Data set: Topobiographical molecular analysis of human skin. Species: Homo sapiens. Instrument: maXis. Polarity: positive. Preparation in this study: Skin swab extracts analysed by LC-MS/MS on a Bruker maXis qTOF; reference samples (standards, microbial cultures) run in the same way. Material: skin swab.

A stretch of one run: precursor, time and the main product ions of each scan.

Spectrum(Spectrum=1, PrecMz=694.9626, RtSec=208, msms={131.070: 248, 133.086: 1000, 177.111: 285, 261.129: 190, 287.148: 163, 331.173: 183, 349.183: 243, 393.211: 205, 437.238: 407, 481.262: 375, 525.288: 237, 569.317: 168, 685.908: 775, 686.412: 624, 686.909: 350, 688.390: 495, 688.891: 416, 689.388: 166})

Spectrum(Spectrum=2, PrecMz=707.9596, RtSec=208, msms={131.068: 191, 133.085: 700, 155.069: 251, 181.051: 197, 199.056: 230, 283.178: 230, 345.110: 208, 569.321: 230, 674.363: 213, 674.857: 219, 685.331: 306, 699.405: 317, 700.897: 224, 704.361: 465, 704.883: 721, 705.379: 1000, 705.896: 426, 706.373: 202})

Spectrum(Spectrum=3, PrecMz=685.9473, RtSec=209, msms={133.086: 1000, 134.088: 183, 177.113: 243, 195.122: 187, 212.142: 204, 287.146: 221, 349.183: 255, 371.229: 166, 393.207: 226, 437.236: 183, 481.260: 196, 525.290: 264, 547.330: 166, 569.316: 247, 635.319: 175, 641.880: 200, 677.397: 302, 677.894: 294})

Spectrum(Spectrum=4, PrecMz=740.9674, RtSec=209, msms={133.086: 230, 177.109: 87, 349.182: 114, 375.198: 61, 393.209: 70, 437.236: 130, 463.252: 69, 481.264: 152, 525.287: 155, 569.316: 84, 699.380: 62, 729.934: 88, 730.436: 62, 732.408: 75, 732.924: 64, 738.450: 1000, 738.950: 662, 739.452: 368})

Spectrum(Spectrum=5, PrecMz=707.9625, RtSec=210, msms={95.049: 189, 133.086: 1000, 137.061: 162, 177.112: 309, 199.093: 300, 261.129: 381, 283.176: 159, 305.156: 195, 331.172: 186, 349.183: 330, 481.260: 504, 525.291: 435, 569.319: 174, 699.407: 198, 699.906: 249, 700.411: 189, 700.908: 189, 704.878: 159})

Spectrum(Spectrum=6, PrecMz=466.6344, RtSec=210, msms={131.068: 156, 133.086: 1000, 155.098: 255, 177.112: 592, 195.122: 320, 221.138: 156, 239.152: 258, 283.177: 367, 314.184: 189, 327.204: 345, 331.173: 186, 357.873: 211, 371.225: 353, 415.253: 367, 448.251: 175, 451.935: 216, 452.268: 162, 459.274: 175})

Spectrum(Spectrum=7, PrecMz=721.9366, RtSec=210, msms={133.085: 62, 305.158: 52, 349.182: 58, 393.208: 66, 437.236: 84, 438.238: 38, 481.261: 115, 482.265: 37, 525.286: 44, 569.313: 47, 710.399: 87, 710.902: 88, 711.403: 34, 718.381: 83, 718.913: 1000, 719.414: 794, 719.916: 422, 720.416: 113})

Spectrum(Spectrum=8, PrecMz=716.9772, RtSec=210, msms={133.086: 1000, 177.111: 169, 261.130: 220, 287.149: 190, 305.160: 208, 331.176: 137, 349.185: 198, 371.225: 132, 393.208: 272, 437.237: 376, 481.263: 469, 525.292: 279, 569.313: 368, 653.334: 127, 707.921: 495, 708.424: 451, 710.401: 405, 710.901: 221})

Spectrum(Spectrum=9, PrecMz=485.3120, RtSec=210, msms={133.085: 235, 177.113: 139, 261.130: 204, 305.155: 134, 349.180: 179, 371.227: 100, 393.208: 222, 437.239: 195, 472.281: 142, 472.954: 110, 473.936: 442, 474.269: 456, 477.957: 152, 479.260: 212, 479.942: 409, 480.279: 249, 481.264: 1000, 481.930: 315})

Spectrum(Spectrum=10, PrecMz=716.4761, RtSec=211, msms={131.069: 175, 133.086: 1000, 155.073: 158, 177.112: 294, 239.146: 171, 243.123: 142, 261.132: 171, 305.158: 173, 349.187: 218, 393.208: 300, 481.262: 296, 525.288: 383, 569.314: 175, 699.399: 144, 707.919: 560, 708.424: 411, 708.928: 214, 710.400: 156})

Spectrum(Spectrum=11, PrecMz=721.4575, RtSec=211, msms={133.086: 347, 175.097: 56, 177.110: 138, 239.149: 63, 349.184: 65, 393.210: 80, 437.236: 80, 481.262: 120, 507.279: 55, 525.289: 93, 613.338: 58, 710.401: 94, 710.904: 118, 717.437: 70, 718.383: 201, 718.912: 1000, 719.414: 852, 719.917: 374})

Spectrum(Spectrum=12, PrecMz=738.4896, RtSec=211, msms={133.086: 743, 177.111: 352, 217.104: 192, 239.149: 209, 243.124: 178, 305.159: 448, 331.174: 239, 349.181: 318, 393.210: 205, 419.228: 195, 437.234: 356, 481.261: 299, 525.289: 368, 569.316: 205, 729.935: 1000, 730.436: 391, 732.415: 375, 732.918: 220})

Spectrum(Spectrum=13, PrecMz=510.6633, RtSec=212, msms={133.085: 1000, 175.098: 280, 177.111: 575, 195.123: 266, 219.126: 194, 221.139: 512, 239.150: 477, 283.176: 239, 305.159: 211, 327.203: 498, 371.226: 201, 415.257: 447, 459.280: 353, 496.289: 246, 501.971: 242, 503.289: 533, 508.601: 298, 508.957: 343})

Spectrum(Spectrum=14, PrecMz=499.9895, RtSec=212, msms={133.086: 480, 177.114: 241, 239.148: 184, 349.185: 241, 393.211: 229, 437.234: 407, 481.262: 423, 486.959: 307, 487.294: 194, 488.947: 402, 489.277: 324, 492.968: 381, 493.936: 281, 494.286: 818, 494.954: 239, 495.938: 832, 496.273: 1000, 496.945: 180})

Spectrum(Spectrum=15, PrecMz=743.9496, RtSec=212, msms={133.086: 195, 177.110: 69, 261.132: 53, 305.158: 53, 375.205: 63, 393.209: 107, 437.237: 104, 481.261: 169, 525.289: 99, 569.315: 91, 732.415: 94, 732.914: 100, 733.417: 77, 740.394: 109, 740.926: 1000, 741.427: 956, 741.927: 498, 742.429: 153})

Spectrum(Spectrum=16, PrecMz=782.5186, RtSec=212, msms={129.102: 287, 133.086: 1000, 137.059: 278, 177.113: 273, 243.121: 249, 269.135: 225, 287.148: 278, 305.154: 397, 349.183: 297, 393.209: 220, 525.289: 249, 551.309: 249, 569.312: 421, 613.342: 364, 773.970: 464, 774.457: 311, 776.432: 211, 780.461: 421})

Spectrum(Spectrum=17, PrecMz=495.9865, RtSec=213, msms={111.043: 170, 133.085: 1000, 177.113: 280, 195.122: 172, 221.140: 288, 239.149: 331, 265.163: 149, 283.177: 348, 287.149: 176, 313.846: 143, 327.199: 297, 371.228: 305, 375.205: 149, 459.281: 343, 481.283: 182, 486.956: 231, 489.274: 164, 494.286: 264})

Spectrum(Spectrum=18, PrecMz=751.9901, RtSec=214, msms={131.070: 291, 133.086: 1000, 155.072: 269, 177.111: 291, 221.136: 276, 239.150: 312, 265.161: 291, 287.144: 227, 305.155: 312, 349.174: 425, 393.213: 241, 437.237: 262, 481.263: 262, 525.290: 376, 569.316: 319, 743.940: 312, 748.401: 248, 750.400: 269})

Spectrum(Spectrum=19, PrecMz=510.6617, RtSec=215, msms={133.086: 1000, 177.113: 656, 195.123: 298, 221.138: 265, 239.148: 383, 265.164: 292, 283.174: 475, 309.189: 235, 327.202: 634, 415.253: 314, 459.280: 478, 470.274: 238, 495.961: 314, 496.288: 276, 503.289: 508, 507.306: 281, 508.604: 254, 508.958: 593})

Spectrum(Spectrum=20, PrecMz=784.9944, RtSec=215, msms={131.069: 42, 133.086: 323, 177.112: 69, 243.125: 44, 305.160: 73, 349.184: 66, 393.208: 42, 437.238: 46, 481.261: 93, 525.289: 105, 569.310: 69, 613.344: 47, 773.963: 158, 774.464: 111, 776.436: 50, 782.477: 1000, 782.977: 949, 783.480: 368})

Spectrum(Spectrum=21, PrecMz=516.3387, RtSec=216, msms={133.086: 434, 195.124: 240, 239.147: 560, 349.183: 406, 371.227: 286, 393.211: 434, 415.258: 263, 416.254: 240, 437.233: 428, 459.277: 292, 481.268: 708, 496.289: 246, 508.964: 577, 509.299: 309, 510.968: 1000, 511.303: 417, 511.623: 263, 513.308: 240})

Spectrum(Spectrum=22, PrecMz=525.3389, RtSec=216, msms={133.087: 1000, 177.112: 577, 195.120: 187, 221.137: 314, 239.148: 294, 265.163: 136, 283.176: 202, 316.183: 133, 327.202: 230, 357.881: 132, 371.227: 227, 415.252: 248, 459.281: 137, 516.310: 153, 517.960: 201, 521.989: 203, 522.317: 233, 523.638: 220})

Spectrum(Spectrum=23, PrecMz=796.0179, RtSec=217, msms={109.064: 338, 113.060: 316, 133.085: 1000, 177.112: 309, 178.113: 257, 219.120: 324, 239.151: 250, 243.122: 235, 283.182: 235, 327.200: 412, 375.201: 324, 381.187: 250, 438.238: 360, 569.326: 331, 613.340: 412, 657.364: 235, 787.446: 331, 792.939: 360})

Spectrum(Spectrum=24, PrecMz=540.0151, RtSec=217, msms={133.086: 1000, 177.112: 591, 221.138: 293, 239.147: 215, 283.175: 437, 327.200: 320, 371.227: 235, 415.252: 255, 459.279: 304, 481.261: 265, 503.307: 245, 525.296: 217, 532.638: 296, 536.660: 462, 536.996: 281, 537.327: 235, 537.961: 211, 538.313: 838})

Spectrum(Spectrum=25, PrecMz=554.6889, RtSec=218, msms={133.085: 459, 177.112: 277, 221.138: 119, 239.147: 104, 393.209: 143, 415.251: 121, 437.235: 128, 481.259: 140, 545.658: 146, 545.994: 219, 546.335: 143, 547.310: 333, 547.651: 312, 551.337: 449, 551.669: 469, 552.003: 183, 552.627: 235, 552.987: 1000})

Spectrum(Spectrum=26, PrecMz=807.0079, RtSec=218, msms={113.059: 94, 133.086: 272, 177.111: 127, 221.137: 87, 239.153: 85, 243.122: 117, 283.178: 89, 287.149: 89, 349.185: 167, 437.231: 129, 481.270: 117, 525.285: 106, 657.363: 174, 798.954: 174, 804.488: 1000, 804.988: 841, 805.306: 96, 805.496: 350})

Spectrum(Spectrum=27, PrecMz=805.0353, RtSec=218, msms={113.060: 275, 133.085: 1000, 177.112: 631, 181.085: 213, 239.159: 206, 283.181: 206, 305.158: 338, 327.196: 219, 371.228: 225, 416.259: 187, 419.225: 206, 481.266: 263, 482.260: 238, 525.296: 225, 569.331: 250, 795.983: 219, 798.463: 206, 802.237: 244})

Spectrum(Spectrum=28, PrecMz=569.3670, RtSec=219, msms={113.058: 141, 133.085: 547, 177.113: 198, 327.200: 147, 481.261: 219, 503.305: 160, 560.336: 267, 560.673: 250, 561.010: 280, 561.987: 259, 562.320: 305, 566.011: 583, 566.347: 293, 566.682: 211, 566.924: 156, 567.018: 145, 567.314: 255, 567.660: 1000})

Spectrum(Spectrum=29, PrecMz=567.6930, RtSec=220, msms={113.059: 264, 133.085: 1000, 177.114: 517, 239.148: 297, 265.166: 211, 327.200: 392, 331.170: 240, 393.213: 297, 415.256: 215, 459.278: 240, 540.325: 207, 560.328: 368, 560.671: 248, 561.000: 297, 561.991: 248, 562.319: 446, 565.644: 231, 566.012: 979})

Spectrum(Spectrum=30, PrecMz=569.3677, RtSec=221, msms={133.086: 1000, 177.112: 361, 219.129: 152, 221.138: 171, 327.200: 241, 371.228: 295, 402.232: 150, 419.221: 162, 459.282: 186, 481.264: 180, 525.289: 184, 560.333: 188, 560.669: 207, 561.987: 152, 566.019: 417, 566.348: 224, 566.685: 256, 567.665: 795})

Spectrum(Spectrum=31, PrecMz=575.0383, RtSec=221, msms={133.086: 661, 177.111: 328, 261.131: 277, 393.204: 249, 437.234: 452, 481.260: 367, 525.286: 480, 560.337: 271, 560.666: 316, 567.659: 1000, 567.999: 520, 568.330: 588, 568.989: 266, 569.326: 706, 569.660: 401, 569.987: 384, 572.354: 254, 573.338: 955})

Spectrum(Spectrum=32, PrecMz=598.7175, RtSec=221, msms={133.087: 573, 239.150: 191, 265.166: 218, 305.152: 195, 415.252: 277, 459.276: 318, 503.305: 295, 525.302: 255, 569.315: 236, 574.970: 204, 575.646: 195, 590.024: 177, 595.353: 255, 595.694: 341, 596.029: 232, 596.341: 305, 596.658: 441, 597.009: 1000})

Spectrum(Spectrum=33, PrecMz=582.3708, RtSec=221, msms={133.086: 665, 137.059: 279, 177.110: 625, 283.173: 315, 349.175: 223, 437.242: 264, 481.262: 355, 525.286: 294, 553.321: 244, 569.320: 294, 569.672: 305, 575.013: 436, 575.351: 294, 576.660: 543, 577.002: 513, 577.653: 315, 579.957: 223, 580.687: 1000})

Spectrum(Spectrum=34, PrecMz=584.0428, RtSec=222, msms={102.069: 246, 133.086: 1000, 177.110: 372, 221.134: 296, 239.146: 285, 327.200: 249, 371.227: 209, 388.255: 206, 459.286: 267, 575.347: 267, 576.996: 375, 577.331: 209, 580.683: 473, 581.024: 246, 581.357: 401, 581.692: 263, 581.989: 206, 582.337: 931})

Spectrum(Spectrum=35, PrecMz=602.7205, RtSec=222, msms={133.085: 574, 177.113: 667, 349.183: 339, 375.199: 268, 437.238: 290, 481.258: 333, 525.287: 486, 569.314: 650, 589.677: 503, 590.022: 372, 590.352: 328, 595.363: 519, 595.696: 1000, 597.012: 798, 597.349: 782, 599.003: 803, 599.338: 672, 601.036: 503})

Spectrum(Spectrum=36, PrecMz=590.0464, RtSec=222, msms={133.086: 1000, 283.177: 256, 393.209: 242, 437.234: 309, 438.237: 261, 525.291: 410, 569.313: 362, 575.347: 242, 576.687: 217, 577.002: 275, 582.338: 299, 582.673: 430, 584.004: 546, 584.320: 483, 586.360: 270, 587.659: 212, 588.013: 753, 588.346: 681})

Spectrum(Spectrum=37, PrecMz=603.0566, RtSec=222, msms={133.086: 584, 177.112: 378, 393.213: 344, 481.261: 218, 482.263: 269, 525.292: 395, 569.320: 282, 595.363: 273, 595.699: 613, 596.368: 206, 597.014: 790, 597.347: 1000, 597.684: 517, 598.667: 286, 598.998: 210, 599.344: 336, 601.039: 550, 601.370: 466})

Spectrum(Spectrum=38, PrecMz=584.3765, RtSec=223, msms={113.058: 326, 133.085: 945, 137.058: 605, 177.113: 1000, 221.139: 543, 283.180: 318, 327.204: 496, 342.205: 287, 371.228: 256, 412.185: 333, 415.255: 387, 503.312: 271, 547.329: 527, 549.320: 349, 579.311: 310, 581.027: 574, 582.335: 620, 582.665: 380})

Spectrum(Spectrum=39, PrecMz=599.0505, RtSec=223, msms={133.085: 696, 349.178: 348, 459.276: 348, 547.326: 326, 569.326: 496, 589.679: 444, 590.032: 415, 591.335: 415, 591.391: 348, 592.003: 311, 592.347: 378, 594.826: 370, 595.361: 593, 595.699: 607, 596.032: 518, 597.011: 985, 597.073: 311, 597.348: 1000})

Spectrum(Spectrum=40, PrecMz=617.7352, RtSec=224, msms={133.087: 894, 135.089: 490, 210.149: 481, 221.136: 433, 481.265: 586, 525.287: 461, 610.041: 394, 610.371: 692, 610.713: 452, 611.041: 394, 611.691: 1000, 612.017: 510, 612.366: 510, 613.350: 961, 614.021: 654, 614.349: 442, 615.708: 413, 616.049: 625})

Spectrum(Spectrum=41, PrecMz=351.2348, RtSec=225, msms={102.063: 514, 116.062: 676, 123.084: 622, 123.117: 649, 143.088: 649, 151.083: 514, 207.145: 514, 213.163: 649, 259.171: 541, 268.090: 730, 329.251: 622, 333.289: 514, 349.201: 1000})

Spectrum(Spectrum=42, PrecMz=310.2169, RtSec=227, msms={91.054: 286, 100.075: 1000, 101.079: 493, 109.026: 662, 111.050: 273, 123.042: 260, 125.057: 260, 133.067: 273, 151.075: 467, 155.110: 325, 165.083: 286, 189.122: 286, 233.116: 286, 235.169: 325, 254.788: 299, 257.183: 286, 275.199: 402, 276.217: 312})

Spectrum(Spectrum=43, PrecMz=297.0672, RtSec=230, msms={109.077: 353, 123.000: 235, 138.025: 323, 141.075: 199, 158.975: 346, 159.982: 235, 160.974: 456, 172.992: 294, 174.986: 221, 176.041: 353, 200.985: 493, 202.984: 397, 209.120: 302, 210.118: 221, 255.009: 574, 257.007: 360, 257.246: 1000, 283.109: 184})

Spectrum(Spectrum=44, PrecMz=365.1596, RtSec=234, msms={123.075: 667, 139.076: 733, 157.102: 700, 194.059: 667, 213.111: 733, 215.019: 633, 243.098: 700, 313.224: 800, 330.201: 667, 357.288: 700, 363.178: 667, 363.214: 1000})

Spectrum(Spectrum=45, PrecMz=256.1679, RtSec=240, msms={105.034: 375, 117.088: 33, 121.023: 53, 125.092: 43, 162.957: 47, 163.074: 1000, 163.134: 37, 164.078: 149, 165.080: 45, 192.150: 43, 197.106: 39, 202.089: 49, 205.085: 43, 205.176: 41, 213.919: 86, 223.206: 49, 239.130: 49})

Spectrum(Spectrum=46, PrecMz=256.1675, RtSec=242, msms={92.048: 69, 105.033: 587, 105.067: 76, 117.002: 65, 117.091: 69, 132.078: 79, 137.097: 82, 163.075: 1000, 164.079: 217, 178.097: 65, 210.111: 58, 217.084: 82, 239.133: 89})

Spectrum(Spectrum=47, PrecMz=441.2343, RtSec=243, msms={163.024: 525, 175.134: 1000, 182.152: 550, 188.098: 575, 203.060: 600, 203.111: 525, 232.124: 500, 246.117: 575, 251.187: 550, 267.098: 525, 293.210: 650, 296.090: 550, 298.074: 600, 304.864: 725, 369.228: 525, 425.314: 925, 433.739: 675, 439.191: 550})

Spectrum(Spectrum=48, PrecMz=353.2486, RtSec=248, msms={93.042: 400, 109.100: 500, 127.012: 520, 135.112: 400, 139.116: 440, 180.116: 380, 193.157: 440, 224.849: 440, 237.085: 400, 240.973: 460, 248.011: 400, 270.929: 420, 290.889: 380, 303.190: 440, 317.163: 420, 334.234: 380, 351.208: 1000})

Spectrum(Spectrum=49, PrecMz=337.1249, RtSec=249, msms={139.151: 568, 143.000: 432, 217.085: 477, 229.948: 523, 259.135: 523, 265.952: 432, 273.212: 500, 277.176: 659, 314.052: 546, 314.154: 454, 335.183: 477, 335.220: 1000})

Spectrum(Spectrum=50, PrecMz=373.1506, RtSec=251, msms={136.014: 406, 153.020: 578, 163.076: 500, 181.009: 610, 210.161: 391, 249.124: 406, 261.101: 375, 282.052: 531, 298.881: 375, 309.285: 375, 314.050: 375, 315.090: 1000, 316.095: 516, 327.050: 656, 342.078: 562, 343.082: 516, 371.201: 500, 371.235: 594})

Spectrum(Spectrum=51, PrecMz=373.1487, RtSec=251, msms={125.020: 304, 137.061: 188, 141.069: 232, 153.019: 1000, 163.073: 246, 165.058: 326, 178.994: 290, 181.013: 435, 199.023: 297, 244.041: 196, 245.079: 217, 271.063: 261, 299.054: 478, 300.059: 225, 315.084: 239, 327.052: 457, 328.053: 290, 343.081: 406})

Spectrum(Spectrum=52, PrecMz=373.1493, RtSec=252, msms={151.119: 400, 181.015: 520, 186.146: 780, 191.106: 420, 218.999: 460, 230.042: 580, 244.072: 400, 258.099: 460, 275.107: 520, 275.200: 540, 282.060: 420, 285.052: 420, 285.106: 600, 299.049: 620, 327.057: 1000, 337.199: 500, 343.088: 420, 371.274: 420})

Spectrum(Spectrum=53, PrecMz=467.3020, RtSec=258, msms={121.042: 625, 122.071: 688, 125.072: 657, 129.086: 688, 136.077: 750, 175.137: 625, 178.061: 750, 181.086: 781, 243.150: 875, 271.099: 688, 296.045: 688, 324.145: 781, 383.148: 719, 435.193: 657, 449.261: 1000, 450.271: 906, 459.803: 750, 465.261: 844})

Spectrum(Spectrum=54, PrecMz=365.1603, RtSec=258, msms={118.967: 703, 161.132: 1000, 163.073: 778, 165.167: 963, 177.090: 926, 185.078: 741, 191.189: 703, 199.132: 703, 202.120: 741, 236.100: 852, 243.099: 852, 250.953: 703, 252.174: 703, 267.094: 778, 280.972: 703, 284.264: 814, 285.277: 741, 363.177: 666})

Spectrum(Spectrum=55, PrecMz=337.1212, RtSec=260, msms={110.076: 528, 145.049: 583, 147.010: 556, 151.090: 583, 156.032: 639, 171.101: 667, 183.074: 528, 211.093: 1000, 226.046: 639, 226.225: 528, 236.100: 556, 255.115: 611, 261.098: 583, 273.225: 528, 301.214: 722, 321.205: 556, 335.183: 694, 335.216: 722})

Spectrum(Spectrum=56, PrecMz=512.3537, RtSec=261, msms={143.114: 65, 183.069: 108, 197.964: 58, 201.079: 127, 219.090: 308, 237.104: 519, 253.169: 65, 327.184: 281, 327.831: 58, 328.192: 106, 345.120: 67, 345.193: 279, 363.205: 1000, 364.208: 260, 381.212: 147, 489.311: 298, 507.764: 65, 510.276: 60})

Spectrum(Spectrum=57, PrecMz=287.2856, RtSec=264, msms={100.066: 33, 123.084: 30, 133.010: 30, 141.958: 29, 145.119: 28, 176.147: 29, 191.104: 33, 194.059: 33, 226.216: 1000, 227.217: 147, 237.103: 28, 247.132: 28, 253.181: 36, 255.217: 33, 260.115: 53, 270.244: 339, 271.241: 44, 285.290: 44})

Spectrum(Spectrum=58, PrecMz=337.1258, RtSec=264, msms={199.157: 800, 247.135: 800, 258.786: 800, 264.200: 920, 287.161: 840, 335.122: 760, 335.183: 1000, 335.224: 720})

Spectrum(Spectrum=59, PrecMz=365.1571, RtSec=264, msms={107.062: 759, 135.056: 793, 189.114: 656, 201.149: 759, 235.108: 759, 265.171: 690, 313.214: 897, 362.258: 656, 363.140: 1000, 363.182: 621, 363.210: 725})

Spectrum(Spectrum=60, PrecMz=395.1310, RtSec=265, msms={110.071: 552, 111.044: 631, 135.070: 526, 158.173: 605, 164.050: 631, 177.127: 579, 195.110: 763, 227.060: 631, 231.141: 631, 259.171: 816, 298.273: 579, 319.078: 579, 335.234: 526, 365.067: 816, 379.080: 921, 380.084: 1000, 381.093: 737, 393.220: 737})

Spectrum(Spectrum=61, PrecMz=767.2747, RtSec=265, msms={118.970: 54, 133.065: 54, 167.102: 49, 183.114: 51, 184.071: 49, 193.088: 49, 365.060: 137, 366.063: 69, 383.214: 51, 394.927: 58, 395.110: 1000, 396.112: 330, 397.112: 90, 413.117: 92, 423.891: 51, 483.279: 51, 541.855: 64, 762.442: 51})

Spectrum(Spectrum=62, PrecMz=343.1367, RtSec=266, msms={105.032: 469, 135.045: 134, 153.018: 570, 163.074: 1000, 164.082: 196, 179.001: 139, 199.025: 148, 200.130: 158, 242.056: 206, 243.065: 158, 249.187: 153, 267.194: 201, 268.189: 163, 285.075: 522, 286.086: 215, 313.067: 407, 325.216: 196, 328.096: 148})

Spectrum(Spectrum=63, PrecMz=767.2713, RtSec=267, msms={133.087: 201, 177.111: 303, 221.136: 162, 232.130: 144, 254.146: 190, 305.170: 155, 324.216: 127, 365.139: 148, 393.192: 172, 395.111: 1000, 396.111: 148, 540.318: 141, 547.316: 137, 552.296: 166, 713.468: 130, 757.050: 137, 765.244: 155, 765.369: 158})

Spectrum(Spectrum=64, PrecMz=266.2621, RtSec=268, msms={102.971: 403, 110.974: 306, 112.075: 322, 149.098: 355, 200.997: 387, 203.071: 339, 207.094: 355, 208.008: 387, 209.009: 210, 219.093: 355, 222.182: 339, 223.120: 419, 234.220: 548, 235.226: 274, 236.238: 484, 248.233: 516, 264.230: 1000})

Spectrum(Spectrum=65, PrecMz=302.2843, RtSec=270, msms={113.063: 69, 125.092: 63, 133.081: 58, 144.956: 60, 183.177: 80, 191.186: 63, 198.009: 63, 200.199: 107, 226.217: 324, 227.224: 99, 228.221: 63, 231.213: 66, 236.237: 256, 254.253: 69, 259.167: 66, 266.248: 1000, 267.247: 135, 284.256: 77})

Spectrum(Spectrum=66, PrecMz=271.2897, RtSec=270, msms={96.085: 68, 105.033: 54, 131.036: 59, 155.087: 71, 158.018: 56, 214.154: 54, 223.117: 65, 240.232: 1000, 241.237: 147, 254.249: 121, 269.126: 51, 269.249: 37})

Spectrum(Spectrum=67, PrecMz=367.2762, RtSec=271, msms={127.039: 66, 183.101: 69, 191.066: 69, 205.085: 83, 261.220: 69, 275.167: 80, 287.070: 73, 297.189: 66, 307.097: 76, 330.249: 62, 333.202: 66, 347.199: 66, 348.216: 76, 348.254: 146, 365.136: 1000, 365.199: 142})

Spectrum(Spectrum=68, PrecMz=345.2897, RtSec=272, msms={105.032: 104, 107.047: 64, 163.074: 99, 163.105: 56, 191.104: 53, 193.124: 64, 201.073: 59, 226.216: 1000, 227.170: 61, 227.220: 304, 228.104: 53, 228.234: 61, 236.131: 67, 240.235: 91, 281.199: 56, 310.209: 61, 343.106: 77, 343.221: 91})

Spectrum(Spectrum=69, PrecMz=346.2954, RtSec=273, msms={100.074: 69, 102.055: 75, 107.043: 75, 115.058: 65, 149.059: 78, 154.094: 72, 202.035: 78, 207.117: 69, 226.217: 1000, 227.217: 225, 228.230: 75, 267.042: 69, 279.132: 78, 287.201: 121, 305.142: 65, 307.268: 65, 331.203: 75, 343.998: 75})

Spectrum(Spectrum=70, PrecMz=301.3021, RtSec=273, msms={109.102: 75, 137.060: 55, 165.088: 55, 183.175: 95, 188.013: 60, 188.093: 53, 189.023: 58, 228.191: 53, 240.232: 1000, 241.235: 178, 254.249: 55, 259.106: 60, 261.104: 65, 263.171: 53, 266.020: 65, 266.250: 53, 285.283: 73, 299.304: 78})

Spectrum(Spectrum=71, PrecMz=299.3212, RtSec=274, msms={107.050: 50, 109.102: 28, 117.088: 22, 155.176: 27, 163.149: 28, 164.915: 25, 203.003: 28, 213.088: 26, 238.114: 32, 238.216: 27, 240.232: 1000, 241.234: 140, 242.113: 24, 251.180: 24, 254.245: 34, 255.249: 31, 257.250: 112, 275.257: 41})

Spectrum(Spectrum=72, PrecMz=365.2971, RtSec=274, msms={109.101: 133, 126.050: 428, 159.079: 116, 164.080: 127, 184.986: 139, 191.046: 127, 199.073: 121, 240.235: 208, 241.230: 127, 250.141: 127, 262.215: 682, 263.217: 139, 268.015: 127, 275.192: 145, 303.100: 121, 307.271: 1000, 308.275: 121, 359.241: 121})

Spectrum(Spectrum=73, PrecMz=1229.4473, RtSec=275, msms={157.067: 81, 240.232: 195, 332.075: 81, 365.275: 127, 366.326: 81, 387.212: 71, 388.208: 78, 410.097: 208, 411.096: 146, 425.120: 1000, 426.127: 198, 668.847: 75, 681.556: 84, 707.568: 107, 709.549: 71, 827.254: 354, 828.246: 208, 829.274: 136})

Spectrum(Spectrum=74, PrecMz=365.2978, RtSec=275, msms={109.104: 44, 114.066: 42, 126.052: 395, 127.061: 63, 240.231: 167, 241.236: 70, 262.213: 1000, 263.218: 198, 296.289: 44, 307.274: 426, 308.273: 91, 321.284: 70, 325.273: 53, 326.016: 42, 330.052: 42, 347.184: 51, 362.763: 80, 363.270: 160})
